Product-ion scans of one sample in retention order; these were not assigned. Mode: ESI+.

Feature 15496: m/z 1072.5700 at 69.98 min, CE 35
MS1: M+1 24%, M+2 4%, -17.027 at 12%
| Mass | I(rel) |
| ----- | ----- |
| 374.657 | 445 |
| 504.524 | 921 |
| 558.462 | 614 |
| 612.300 | 603 |
| 679.142 | 999 |
| 796.260 | 346 |
| 948.753 | 283 |
| 952.530 | 590 |
| 982.948 | 944 |
| 1033.442 | 412 |

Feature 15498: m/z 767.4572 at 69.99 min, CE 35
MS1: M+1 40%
| Mass | I(rel) |
| ----- | ----- |
| 269.245 | 49 |
| 291.109 | 60 |
| 327.028 | 91 |
| 382.763 | 51 |
| 405.335 | 56 |
| 423.387 | 608 |
| 440.873 | 774 |
| 441.478 | 999 |
| 538.440 | 57 |
| 599.227 | 459 |
| 617.193 | 179 |
| 634.795 | 346 |
| 671.052 | 53 |
| 749.351 | 203 |

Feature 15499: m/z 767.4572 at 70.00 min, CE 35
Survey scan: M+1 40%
| Mass | I(rel) |
| ----- | ----- |
| 400.335 | 198 |
| 455.219 | 182 |
| 557.449 | 999 |
| 566.872 | 169 |
| 623.961 | 229 |
| 637.840 | 318 |
| 638.843 | 169 |
| 713.912 | 415 |
| 714.622 | 612 |
| 744.193 | 290 |
| 751.588 | 326 |
| 752.556 | 185 |
| 753.349 | 145 |
| 755.694 | 169 |

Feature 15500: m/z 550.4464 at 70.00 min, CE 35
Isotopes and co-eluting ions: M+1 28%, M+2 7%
| Mass | I(rel) |
| ----- | ----- |
| 314.287 | 24 |
| 316.276 | 20 |
| 472.543 | 163 |
| 532.531 | 999 |
| 533.671 | 55 |

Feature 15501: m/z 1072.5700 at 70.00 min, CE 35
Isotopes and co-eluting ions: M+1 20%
| Mass | I(rel) |
| ----- | ----- |
| 554.125 | 287 |
| 653.435 | 263 |
| 677.257 | 476 |
| 755.617 | 277 |
| 786.516 | 507 |
| 802.585 | 209 |
| 816.401 | 263 |
| 910.379 | 242 |
| 921.012 | 280 |
| 926.819 | 343 |
| 994.901 | 463 |
| 998.882 | 999 |
| 1036.735 | 247 |
| 1054.629 | 729 |

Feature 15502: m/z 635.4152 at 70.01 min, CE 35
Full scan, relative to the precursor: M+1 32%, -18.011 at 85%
| Mass | I(rel) |
| ----- | ----- |
| 230.852 | 211 |
| 263.217 | 214 |
| 375.360 | 215 |
| 431.166 | 295 |
| 470.395 | 207 |
| 477.364 | 203 |
| 501.411 | 357 |
| 519.112 | 231 |
| 520.570 | 202 |
| 531.518 | 226 |
| 599.813 | 368 |
| 603.652 | 372 |
| 617.126 | 999 |
| 625.349 | 216 |

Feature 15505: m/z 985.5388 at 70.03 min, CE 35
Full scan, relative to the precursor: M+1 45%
| Mass | I(rel) |
| ----- | ----- |
| 546.373 | 286 |
| 774.730 | 213 |
| 813.191 | 225 |
| 822.889 | 620 |
| 837.100 | 441 |
| 869.255 | 382 |
| 891.933 | 421 |
| 905.205 | 250 |
| 909.758 | 433 |
| 928.487 | 740 |
| 951.397 | 397 |
| 954.059 | 922 |
| 966.744 | 999 |
| 967.368 | 661 |

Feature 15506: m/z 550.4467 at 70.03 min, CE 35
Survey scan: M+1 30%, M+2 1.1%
| Mass | I(rel) |
| ----- | ----- |
| 314.301 | 21 |
| 316.339 | 14 |
| 472.568 | 134 |
| 532.547 | 999 |
| 533.411 | 25 |

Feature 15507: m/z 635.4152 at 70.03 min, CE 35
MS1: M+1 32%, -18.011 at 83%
| Mass | I(rel) |
| ----- | ----- |
| 199.993 | 197 |
| 441.168 | 240 |
| 455.416 | 308 |
| 487.201 | 287 |
| 510.457 | 343 |
| 519.890 | 671 |
| 556.680 | 190 |
| 575.929 | 215 |
| 579.628 | 198 |
| 581.630 | 330 |
| 591.492 | 253 |
| 599.366 | 251 |
| 604.396 | 360 |
| 617.357 | 999 |

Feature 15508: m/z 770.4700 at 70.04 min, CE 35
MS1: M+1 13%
| Mass | I(rel) |
| ----- | ----- |
| 311.328 | 591 |
| 398.146 | 544 |
| 508.952 | 389 |
| 526.569 | 616 |
| 558.307 | 999 |
| 563.594 | 452 |
| 595.646 | 557 |
| 639.201 | 532 |
| 672.390 | 404 |
| 709.834 | 606 |
| 717.433 | 392 |
| 730.370 | 674 |
| 748.554 | 400 |
| 752.513 | 511 |

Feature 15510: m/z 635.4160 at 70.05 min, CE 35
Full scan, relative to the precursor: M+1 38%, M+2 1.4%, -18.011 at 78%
| Mass | I(rel) |
| ----- | ----- |
| 503.915 | 132 |
| 541.231 | 112 |
| 543.488 | 528 |
| 554.001 | 999 |
| 560.541 | 317 |
| 589.667 | 272 |
| 599.604 | 222 |
| 616.970 | 475 |
| 618.530 | 282 |
| 624.567 | 506 |
| 626.316 | 560 |

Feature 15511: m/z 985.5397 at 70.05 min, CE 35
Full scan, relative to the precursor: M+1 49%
| Mass | I(rel) |
| ----- | ----- |
| 387.070 | 129 |
| 499.137 | 88 |
| 512.777 | 68 |
| 521.739 | 290 |
| 627.451 | 63 |
| 629.074 | 279 |
| 642.636 | 140 |
| 721.921 | 99 |
| 736.217 | 253 |
| 809.914 | 67 |
| 827.693 | 52 |
| 855.386 | 280 |
| 865.844 | 104 |
| 939.497 | 999 |

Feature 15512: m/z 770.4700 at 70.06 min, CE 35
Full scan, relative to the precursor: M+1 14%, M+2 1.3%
| Mass | I(rel) |
| ----- | ----- |
| 472.533 | 240 |
| 492.506 | 232 |
| 524.341 | 257 |
| 526.357 | 242 |
| 528.874 | 279 |
| 535.515 | 249 |
| 558.422 | 999 |
| 602.047 | 315 |
| 638.563 | 225 |
| 639.291 | 260 |
| 666.513 | 231 |
| 734.412 | 458 |
| 739.587 | 469 |
| 743.070 | 237 |

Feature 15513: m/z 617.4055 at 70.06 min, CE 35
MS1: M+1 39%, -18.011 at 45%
| Mass | I(rel) |
| ----- | ----- |
| 405.469 | 71 |
| 411.267 | 60 |
| 423.246 | 130 |
| 452.957 | 47 |
| 476.171 | 65 |
| 486.354 | 72 |
| 512.506 | 56 |
| 554.505 | 49 |
| 556.324 | 62 |
| 568.862 | 46 |
| 578.311 | 76 |
| 584.697 | 295 |
| 585.407 | 934 |
| 599.403 | 999 |

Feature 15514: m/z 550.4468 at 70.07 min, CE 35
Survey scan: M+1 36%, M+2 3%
| Mass | I(rel) |
| ----- | ----- |
| 314.279 | 16 |
| 358.396 | 31 |
| 454.557 | 107 |
| 472.526 | 141 |
| 532.510 | 999 |
| 533.475 | 45 |

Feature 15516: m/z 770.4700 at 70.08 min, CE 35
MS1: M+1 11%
| Mass | I(rel) |
| ----- | ----- |
| 349.279 | 415 |
| 377.343 | 192 |
| 414.307 | 681 |
| 436.421 | 66 |
| 442.397 | 551 |
| 557.998 | 883 |
| 558.705 | 236 |
| 624.969 | 401 |
| 653.275 | 416 |
| 680.805 | 112 |
| 727.754 | 192 |
| 752.730 | 999 |

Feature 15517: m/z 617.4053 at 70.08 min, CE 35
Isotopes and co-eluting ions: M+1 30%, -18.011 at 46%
| Mass | I(rel) |
| ----- | ----- |
| 294.286 | 87 |
| 369.332 | 75 |
| 405.431 | 103 |
| 436.749 | 42 |
| 441.122 | 125 |
| 492.119 | 104 |
| 497.253 | 51 |
| 498.406 | 52 |
| 531.524 | 61 |
| 539.987 | 51 |
| 555.494 | 45 |
| 581.304 | 76 |
| 585.283 | 269 |
| 599.303 | 999 |

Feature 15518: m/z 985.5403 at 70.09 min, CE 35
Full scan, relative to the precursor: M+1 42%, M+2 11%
| Mass | I(rel) |
| ----- | ----- |
| 470.258 | 229 |
| 525.571 | 200 |
| 551.697 | 150 |
| 586.967 | 509 |
| 691.415 | 300 |
| 868.747 | 973 |
| 872.042 | 294 |
| 874.016 | 300 |
| 913.004 | 999 |
| 934.604 | 366 |
| 949.888 | 331 |
| 967.643 | 266 |

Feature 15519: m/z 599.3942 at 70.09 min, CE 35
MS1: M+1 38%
| Mass | I(rel) |
| ----- | ----- |
| 187.107 | 29 |
| 203.150 | 40 |
| 217.219 | 34 |
| 351.265 | 76 |
| 365.295 | 89 |
| 379.198 | 42 |
| 403.488 | 30 |
| 405.413 | 192 |
| 421.441 | 77 |
| 423.467 | 560 |
| 440.824 | 44 |
| 441.467 | 349 |
| 563.409 | 82 |
| 581.465 | 999 |

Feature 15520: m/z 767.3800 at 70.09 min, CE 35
| Mass | I(rel) |
| ----- | ----- |
| 219.132 | 235 |
| 301.125 | 154 |
| 441.527 | 436 |
| 543.293 | 133 |
| 579.005 | 161 |
| 588.275 | 301 |
| 617.392 | 189 |
| 633.591 | 315 |
| 643.737 | 282 |
| 656.828 | 999 |
| 662.628 | 228 |
| 696.190 | 154 |
| 730.409 | 219 |
| 748.356 | 258 |

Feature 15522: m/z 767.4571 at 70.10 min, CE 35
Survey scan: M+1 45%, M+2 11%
| Mass | I(rel) |
| ----- | ----- |
| 404.480 | 418 |
| 423.281 | 696 |
| 441.276 | 663 |
| 445.078 | 427 |
| 583.326 | 906 |
| 599.629 | 519 |
| 617.334 | 507 |
| 664.419 | 574 |
| 671.423 | 280 |
| 680.069 | 281 |
| 681.306 | 999 |
| 693.536 | 508 |
| 714.111 | 427 |
| 748.387 | 524 |

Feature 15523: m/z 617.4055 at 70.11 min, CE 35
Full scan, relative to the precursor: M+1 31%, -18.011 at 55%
| Mass | I(rel) |
| ----- | ----- |
| 230.219 | 38 |
| 245.022 | 40 |
| 262.112 | 25 |
| 413.117 | 41 |
| 423.472 | 130 |
| 441.215 | 83 |
| 486.272 | 68 |
| 503.019 | 41 |
| 570.691 | 31 |
| 581.368 | 24 |
| 582.007 | 26 |
| 585.270 | 484 |
| 595.245 | 35 |
| 599.433 | 999 |

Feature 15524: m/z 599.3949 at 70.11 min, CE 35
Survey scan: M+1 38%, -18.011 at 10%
| Mass | I(rel) |
| ----- | ----- |
| 189.135 | 45 |
| 217.043 | 63 |
| 257.263 | 45 |
| 281.349 | 49 |
| 351.306 | 89 |
| 381.306 | 64 |
| 383.181 | 39 |
| 405.407 | 214 |
| 423.409 | 486 |
| 441.390 | 370 |
| 474.438 | 44 |
| 545.545 | 43 |
| 563.451 | 39 |
| 581.529 | 999 |

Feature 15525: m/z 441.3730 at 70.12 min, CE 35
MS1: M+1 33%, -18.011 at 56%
| Mass | I(rel) |
| ----- | ----- |
| 189.092 | 33 |
| 202.987 | 58 |
| 207.085 | 30 |
| 217.239 | 45 |
| 229.051 | 46 |
| 233.039 | 30 |
| 247.095 | 36 |
| 271.110 | 37 |
| 287.284 | 38 |
| 369.207 | 34 |
| 383.334 | 34 |
| 405.360 | 62 |
| 411.355 | 42 |
| 423.444 | 999 |

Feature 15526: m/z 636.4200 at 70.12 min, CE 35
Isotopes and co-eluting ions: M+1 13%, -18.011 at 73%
| Mass | I(rel) |
| ----- | ----- |
| 222.122 | 292 |
| 268.886 | 171 |
| 289.112 | 344 |
| 403.911 | 792 |
| 417.971 | 345 |
| 456.451 | 203 |
| 461.478 | 599 |
| 470.841 | 812 |
| 505.301 | 757 |
| 586.891 | 542 |
| 597.593 | 391 |
| 601.534 | 236 |
| 618.568 | 999 |

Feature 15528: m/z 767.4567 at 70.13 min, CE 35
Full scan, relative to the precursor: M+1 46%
| Mass | I(rel) |
| ----- | ----- |
| 424.501 | 463 |
| 441.116 | 82 |
| 442.285 | 607 |
| 506.495 | 65 |
| 600.363 | 999 |
| 617.460 | 74 |
| 618.316 | 57 |
| 637.671 | 131 |
| 661.132 | 237 |
| 677.784 | 634 |
| 750.497 | 302 |
| 758.846 | 99 |

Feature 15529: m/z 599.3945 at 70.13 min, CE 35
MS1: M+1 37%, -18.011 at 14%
| Mass | I(rel) |
| ----- | ----- |
| 203.222 | 43 |
| 227.150 | 37 |
| 229.081 | 62 |
| 233.194 | 75 |
| 247.267 | 41 |
| 351.090 | 60 |
| 365.067 | 37 |
| 381.299 | 33 |
| 405.468 | 252 |
| 421.470 | 107 |
| 423.469 | 668 |
| 441.425 | 362 |
| 545.189 | 41 |
| 581.443 | 999 |

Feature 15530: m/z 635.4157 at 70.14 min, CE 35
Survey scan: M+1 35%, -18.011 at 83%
| Mass | I(rel) |
| ----- | ----- |
| 275.158 | 181 |
| 374.315 | 99 |
| 376.118 | 76 |
| 392.272 | 186 |
| 503.313 | 121 |
| 505.273 | 118 |
| 518.400 | 95 |
| 519.140 | 83 |
| 539.602 | 73 |
| 549.463 | 64 |
| 567.722 | 105 |
| 570.254 | 118 |
| 595.215 | 159 |
| 618.431 | 999 |

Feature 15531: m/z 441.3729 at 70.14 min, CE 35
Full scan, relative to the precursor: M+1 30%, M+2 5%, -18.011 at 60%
| Mass | I(rel) |
| ----- | ----- |
| 161.147 | 28 |
| 195.202 | 21 |
| 203.103 | 24 |
| 207.190 | 22 |
| 219.117 | 30 |
| 233.161 | 34 |
| 247.124 | 28 |
| 255.204 | 21 |
| 261.243 | 39 |
| 283.298 | 39 |
| 383.243 | 47 |
| 405.396 | 72 |
| 411.433 | 67 |
| 423.344 | 999 |

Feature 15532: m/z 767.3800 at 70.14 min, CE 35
| Mass | I(rel) |
| ----- | ----- |
| 391.358 | 381 |
| 408.022 | 365 |
| 436.352 | 677 |
| 672.380 | 999 |
| 741.460 | 166 |

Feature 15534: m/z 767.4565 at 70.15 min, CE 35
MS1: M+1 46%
| Mass | I(rel) |
| ----- | ----- |
| 405.233 | 54 |
| 423.389 | 398 |
| 441.270 | 999 |
| 442.166 | 55 |
| 458.424 | 36 |
| 459.081 | 35 |
| 581.489 | 86 |
| 599.251 | 533 |
| 616.557 | 78 |
| 617.242 | 454 |
| 634.466 | 41 |
| 635.149 | 184 |
| 749.052 | 476 |
| 750.441 | 97 |

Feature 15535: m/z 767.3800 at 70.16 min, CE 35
| Mass | I(rel) |
| ----- | ----- |
| 423.382 | 194 |
| 441.272 | 809 |
| 523.264 | 425 |
| 526.146 | 575 |
| 599.615 | 139 |
| 634.714 | 368 |
| 635.383 | 295 |
| 736.297 | 688 |
| 739.606 | 125 |
| 749.302 | 999 |

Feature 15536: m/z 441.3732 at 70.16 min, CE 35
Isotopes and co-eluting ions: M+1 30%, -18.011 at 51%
| Mass | I(rel) |
| ----- | ----- |
| 177.170 | 30 |
| 201.086 | 32 |
| 203.131 | 61 |
| 245.264 | 33 |
| 261.121 | 58 |
| 271.247 | 30 |
| 287.127 | 59 |
| 301.211 | 83 |
| 327.317 | 34 |
| 365.365 | 50 |
| 371.367 | 29 |
| 383.371 | 85 |
| 405.413 | 91 |
| 423.442 | 999 |

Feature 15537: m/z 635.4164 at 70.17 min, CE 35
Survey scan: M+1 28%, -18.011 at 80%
| Mass | I(rel) |
| ----- | ----- |
| 273.257 | 409 |
| 374.060 | 181 |
| 424.332 | 560 |
| 462.655 | 185 |
| 468.412 | 232 |
| 481.724 | 309 |
| 487.245 | 317 |
| 574.584 | 182 |
| 587.967 | 555 |
| 613.502 | 198 |
| 617.751 | 186 |
| 627.818 | 999 |

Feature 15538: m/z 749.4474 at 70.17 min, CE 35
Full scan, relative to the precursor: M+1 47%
| Mass | I(rel) |
| ----- | ----- |
| 350.141 | 139 |
| 471.119 | 302 |
| 485.692 | 219 |
| 526.603 | 332 |
| 569.320 | 299 |
| 578.493 | 147 |
| 583.859 | 115 |
| 600.347 | 300 |
| 636.645 | 576 |
| 675.823 | 214 |
| 689.213 | 272 |
| 731.296 | 999 |
| 732.108 | 430 |
| 740.792 | 596 |

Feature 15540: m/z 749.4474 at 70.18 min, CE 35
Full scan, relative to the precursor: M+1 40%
| Mass | I(rel) |
| ----- | ----- |
| 360.045 | 375 |
| 423.772 | 323 |
| 441.487 | 249 |
| 497.079 | 465 |
| 507.372 | 228 |
| 523.418 | 261 |
| 584.666 | 296 |
| 588.032 | 138 |
| 632.441 | 322 |
| 667.836 | 584 |
| 708.374 | 235 |
| 731.228 | 999 |
| 732.427 | 379 |
| 740.615 | 722 |

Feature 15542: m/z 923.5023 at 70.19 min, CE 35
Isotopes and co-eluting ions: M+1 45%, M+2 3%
| Mass | I(rel) |
| ----- | ----- |
| 300.997 | 177 |
| 405.201 | 734 |
| 423.421 | 886 |
| 451.430 | 132 |
| 548.865 | 195 |
| 566.504 | 999 |
| 581.386 | 597 |
| 584.849 | 845 |
| 599.480 | 258 |
| 725.396 | 844 |
| 743.114 | 175 |
| 778.344 | 182 |
| 860.211 | 422 |
| 877.005 | 215 |

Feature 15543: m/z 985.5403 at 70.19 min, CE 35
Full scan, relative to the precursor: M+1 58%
| Mass | I(rel) |
| ----- | ----- |
| 605.103 | 614 |
| 678.655 | 315 |
| 710.490 | 999 |
| 739.606 | 298 |
| 799.069 | 136 |
| 821.525 | 447 |
| 873.293 | 518 |
| 892.229 | 733 |

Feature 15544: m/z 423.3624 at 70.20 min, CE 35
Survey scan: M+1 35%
| Mass | I(rel) |
| ----- | ----- |
| 189.092 | 95 |
| 201.194 | 135 |
| 203.027 | 163 |
| 204.910 | 80 |
| 215.233 | 134 |
| 217.158 | 203 |
| 231.145 | 130 |
| 243.110 | 201 |
| 269.210 | 87 |
| 281.191 | 95 |
| 365.287 | 477 |
| 367.370 | 115 |
| 380.696 | 82 |
| 405.353 | 999 |

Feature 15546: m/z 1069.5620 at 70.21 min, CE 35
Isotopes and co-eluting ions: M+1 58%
| Mass | I(rel) |
| ----- | ----- |
| 700.517 | 999 |
| 744.268 | 210 |
| 813.366 | 887 |
| 853.128 | 182 |
| 889.478 | 539 |
| 908.689 | 349 |
| 918.371 | 846 |
| 938.533 | 112 |
| 947.224 | 503 |
| 952.177 | 251 |
| 1051.003 | 745 |

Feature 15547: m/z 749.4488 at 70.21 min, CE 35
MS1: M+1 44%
| Mass | I(rel) |
| ----- | ----- |
| 324.217 | 77 |
| 378.052 | 152 |
| 395.419 | 194 |
| 586.174 | 227 |
| 634.581 | 71 |
| 638.143 | 119 |
| 695.713 | 105 |
| 705.628 | 65 |
| 710.974 | 53 |
| 731.327 | 999 |

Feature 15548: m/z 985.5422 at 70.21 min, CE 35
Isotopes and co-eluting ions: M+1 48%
| Mass | I(rel) |
| ----- | ----- |
| 744.922 | 346 |
| 813.793 | 539 |
| 857.696 | 576 |
| 870.924 | 436 |
| 871.794 | 630 |
| 941.491 | 999 |
| 960.848 | 456 |
| 968.594 | 656 |

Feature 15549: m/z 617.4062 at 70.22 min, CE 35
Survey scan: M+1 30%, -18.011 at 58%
| Mass | I(rel) |
| ----- | ----- |
| 220.151 | 89 |
| 404.980 | 80 |
| 430.664 | 165 |
| 435.205 | 101 |
| 442.424 | 89 |
| 469.897 | 90 |
| 493.323 | 149 |
| 508.467 | 89 |
| 537.048 | 81 |
| 573.007 | 54 |
| 586.397 | 277 |
| 599.654 | 417 |
| 600.405 | 999 |
| 601.049 | 121 |

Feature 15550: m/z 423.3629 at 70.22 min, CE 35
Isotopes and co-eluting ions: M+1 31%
| Mass | I(rel) |
| ----- | ----- |
| 203.177 | 369 |
| 213.171 | 167 |
| 217.247 | 431 |
| 229.168 | 130 |
| 231.192 | 204 |
| 247.173 | 108 |
| 255.139 | 115 |
| 257.290 | 108 |
| 283.260 | 153 |
| 285.312 | 228 |
| 313.282 | 187 |
| 365.452 | 481 |
| 395.474 | 108 |
| 405.294 | 999 |

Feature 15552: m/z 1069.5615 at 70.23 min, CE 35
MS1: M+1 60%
| Mass | I(rel) |
| ----- | ----- |
| 676.318 | 458 |
| 798.804 | 354 |
| 923.181 | 329 |
| 931.988 | 188 |
| 955.400 | 235 |
| 978.387 | 945 |
| 1047.964 | 598 |
| 1048.576 | 999 |
| 1051.638 | 181 |

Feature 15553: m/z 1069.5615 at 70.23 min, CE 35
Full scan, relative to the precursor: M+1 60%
| Mass | I(rel) |
| ----- | ----- |
| 301.335 | 880 |
| 937.583 | 426 |
| 1052.753 | 999 |

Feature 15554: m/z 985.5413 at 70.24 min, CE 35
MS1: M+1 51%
| Mass | I(rel) |
| ----- | ----- |
| 290.175 | 588 |
| 453.474 | 999 |
| 710.425 | 559 |
| 717.802 | 316 |
| 897.526 | 182 |
| 907.112 | 343 |
| 945.117 | 317 |
| 950.151 | 202 |
| 969.775 | 182 |

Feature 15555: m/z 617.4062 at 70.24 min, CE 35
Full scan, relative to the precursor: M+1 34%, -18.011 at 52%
| Mass | I(rel) |
| ----- | ----- |
| 244.243 | 149 |
| 253.807 | 53 |
| 363.372 | 64 |
| 405.421 | 50 |
| 406.429 | 99 |
| 423.443 | 87 |
| 430.450 | 144 |
| 515.582 | 136 |
| 581.533 | 132 |
| 582.478 | 62 |
| 586.403 | 169 |
| 599.852 | 291 |
| 600.512 | 999 |
| 608.683 | 185 |

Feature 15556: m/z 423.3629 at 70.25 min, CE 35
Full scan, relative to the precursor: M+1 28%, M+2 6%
| Mass | I(rel) |
| ----- | ----- |
| 132.996 | 114 |
| 158.960 | 165 |
| 187.124 | 139 |
| 189.110 | 119 |
| 201.166 | 179 |
| 203.124 | 455 |
| 215.204 | 229 |
| 217.122 | 261 |
| 231.221 | 123 |
| 269.272 | 312 |
| 273.125 | 211 |
| 349.209 | 121 |
| 363.340 | 122 |
| 405.456 | 999 |

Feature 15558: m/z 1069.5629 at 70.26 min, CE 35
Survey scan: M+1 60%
| Mass | I(rel) |
| ----- | ----- |
| 463.852 | 190 |
| 742.378 | 310 |
| 897.826 | 359 |
| 909.988 | 999 |
| 1050.929 | 288 |
| 1051.594 | 463 |

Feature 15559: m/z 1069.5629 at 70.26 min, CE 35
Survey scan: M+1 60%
| Mass | I(rel) |
| ----- | ----- |
| 454.163 | 161 |
| 577.289 | 132 |
| 629.414 | 654 |
| 962.890 | 532 |
| 1027.631 | 195 |
| 1059.855 | 999 |

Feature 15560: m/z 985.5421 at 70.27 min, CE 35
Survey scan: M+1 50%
| Mass | I(rel) |
| ----- | ----- |
| 504.184 | 287 |
| 577.762 | 298 |
| 626.739 | 548 |
| 744.579 | 272 |
| 775.534 | 232 |
| 779.461 | 788 |
| 804.297 | 338 |
| 833.772 | 318 |
| 872.726 | 420 |
| 884.542 | 385 |
| 898.158 | 332 |
| 916.508 | 999 |
| 931.665 | 254 |
| 943.607 | 438 |

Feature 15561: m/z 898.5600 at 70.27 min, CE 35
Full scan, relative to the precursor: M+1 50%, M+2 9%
| Mass | I(rel) |
| ----- | ----- |
| 422.382 | 387 |
| 468.813 | 112 |
| 613.018 | 234 |
| 627.411 | 101 |
| 670.159 | 71 |
| 717.278 | 499 |
| 775.727 | 328 |
| 832.504 | 139 |
| 839.256 | 999 |
| 862.325 | 86 |
| 879.676 | 59 |
| 883.995 | 260 |
| 886.136 | 336 |

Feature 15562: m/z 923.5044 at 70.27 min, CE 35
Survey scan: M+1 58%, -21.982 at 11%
| Mass | I(rel) |
| ----- | ----- |
| 425.266 | 553 |
| 542.402 | 730 |
| 674.442 | 876 |
| 679.445 | 523 |
| 743.372 | 672 |
| 744.615 | 624 |
| 761.793 | 528 |
| 776.817 | 974 |
| 782.651 | 613 |
| 806.452 | 999 |
| 905.832 | 380 |

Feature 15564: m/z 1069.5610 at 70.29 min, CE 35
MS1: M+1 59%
| Mass | I(rel) |
| ----- | ----- |
| 690.133 | 999 |
| 701.397 | 596 |
| 765.407 | 447 |
| 778.339 | 447 |
| 1016.774 | 410 |

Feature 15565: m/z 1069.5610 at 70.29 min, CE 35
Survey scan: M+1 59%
| Mass | I(rel) |
| ----- | ----- |
| 419.324 | 360 |
| 431.384 | 319 |
| 479.048 | 443 |
| 546.801 | 270 |
| 609.550 | 282 |
| 679.533 | 333 |
| 682.775 | 861 |
| 701.599 | 999 |
| 908.992 | 524 |
| 1025.755 | 284 |
| 1039.557 | 666 |
| 1044.864 | 299 |
| 1047.850 | 399 |
| 1054.198 | 385 |

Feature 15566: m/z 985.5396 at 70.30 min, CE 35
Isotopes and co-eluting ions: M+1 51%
| Mass | I(rel) |
| ----- | ----- |
| 287.159 | 110 |
| 515.318 | 167 |
| 713.029 | 290 |
| 734.610 | 364 |
| 742.792 | 355 |
| 775.570 | 101 |
| 799.648 | 999 |
| 933.344 | 899 |
| 942.867 | 231 |

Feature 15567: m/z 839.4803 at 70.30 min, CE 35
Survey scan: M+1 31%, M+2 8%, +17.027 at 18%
| Mass | I(rel) |
| ----- | ----- |
| 284.887 | 55 |
| 437.331 | 144 |
| 554.279 | 199 |
| 559.617 | 254 |
| 633.392 | 122 |
| 645.564 | 241 |
| 671.384 | 79 |
| 724.947 | 999 |
| 747.155 | 160 |
| 803.975 | 73 |
| 810.353 | 849 |
| 819.586 | 846 |
| 821.235 | 656 |

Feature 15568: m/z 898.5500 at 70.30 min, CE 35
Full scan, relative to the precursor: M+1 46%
| Mass | I(rel) |
| ----- | ----- |
| 516.651 | 308 |
| 604.586 | 192 |
| 616.472 | 184 |
| 705.467 | 155 |
| 758.747 | 201 |
| 765.534 | 425 |
| 767.188 | 131 |
| 776.076 | 206 |
| 785.582 | 532 |
| 833.076 | 184 |
| 861.379 | 999 |
| 862.647 | 206 |
| 880.448 | 248 |
| 890.305 | 210 |

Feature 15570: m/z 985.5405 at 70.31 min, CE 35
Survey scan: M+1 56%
| Mass | I(rel) |
| ----- | ----- |
| 596.313 | 85 |
| 600.431 | 87 |
| 628.567 | 93 |
| 635.856 | 113 |
| 680.414 | 419 |
| 700.351 | 355 |
| 726.396 | 150 |
| 758.457 | 191 |
| 830.579 | 244 |
| 888.553 | 191 |
| 916.748 | 999 |
| 931.002 | 149 |
| 934.219 | 319 |

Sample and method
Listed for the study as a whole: food metagenome, blank sample
Acquired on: LTQ-FT (Thermo Fisher Scientific)
Sample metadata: food: Natto; organism: food metagenome
Study: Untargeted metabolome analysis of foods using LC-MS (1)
